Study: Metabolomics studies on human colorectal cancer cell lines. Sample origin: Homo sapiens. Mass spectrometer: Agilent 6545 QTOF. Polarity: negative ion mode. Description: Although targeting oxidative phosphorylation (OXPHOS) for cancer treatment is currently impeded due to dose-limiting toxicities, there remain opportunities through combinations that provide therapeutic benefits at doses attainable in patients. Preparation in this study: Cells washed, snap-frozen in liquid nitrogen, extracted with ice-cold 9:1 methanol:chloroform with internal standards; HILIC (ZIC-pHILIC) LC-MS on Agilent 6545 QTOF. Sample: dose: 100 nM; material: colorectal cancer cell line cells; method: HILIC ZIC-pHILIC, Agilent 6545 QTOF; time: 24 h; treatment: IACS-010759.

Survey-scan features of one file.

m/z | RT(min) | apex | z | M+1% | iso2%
298.056 | 2.08 | 6.9e3 | - | - | -
147.008 | 2.08 | 3.4e3 | - | - | -
624.094 | 2.08 | 2.9e3 | - | - | -
189.031 | 2.09 | 1.1e4 | - | - | -
282.042 | 2.09 | 1.1e4 | 1 | 19 | -
347.125 | 2.09 | 1.1e4 | - | - | -
408.081 | 2.09 | 1.0e4 | - | - | -
238.051 | 2.09 | 1.0e4 | - | - | -
653.081 | 2.09 | 9.9e3 | - | - | -
707.598 | 2.09 | 9.4e3 | - | - | -
451.100 | 2.09 | 9.3e3 | - | - | -
233.039 | 2.09 | 8.7e3 | - | - | -
138.033 | 2.09 | 8.3e3 | - | - | -
687.122 | 2.09 | 8.0e3 | - | - | -
484.066 | 2.09 | 7.8e3 | - | - | -
853.173 | 2.09 | 7.8e3 | - | - | -
852.180 | 2.09 | 7.5e3 | - | - | -
721.158 | 2.09 | 7.3e3 | - | - | -
325.539 | 2.09 | 6.9e3 | - | - | -
420.082 | 2.09 | 6.7e3 | - | - | -
303.113 | 2.09 | 6.5e3 | - | - | -
816.157 | 2.09 | 6.4e3 | - | - | -
725.613 | 2.09 | 6.4e3 | - | - | -
449.061 | 2.09 | 6.2e3 | - | - | -
316.535 | 2.09 | 5.8e3 | - | - | -
294.538 | 2.09 | 5.4e3 | - | - | -
314.030 | 2.09 | 5.1e3 | - | - | -
504.067 | 2.09 | 4.8e3 | - | - | -
408.570 | 2.09 | 4.4e3 | - | - | -
416.580 | 2.09 | 4.4e3 | - | - | -
325.559 | 2.09 | 3.9e3 | - | - | -
463.402 | 2.09 | 3.9e3 | - | - | -
212.071 | 2.09 | 3.8e3 | - | - | -
555.111 | 2.09 | 3.6e3 | - | - | -
94.005 | 2.09 | 3.3e3 | - | - | -
689.115 | 2.09 | 3.3e3 | - | - | -
1007.000 | 2.09 | 3.1e3 | - | - | -
544.428 | 2.09 | 2.4e3 | - | - | -
762.131 | 2.09 | 2.3e3 | - | - | -
340.092 | 2.09 | 2.2e3 | - | - | -
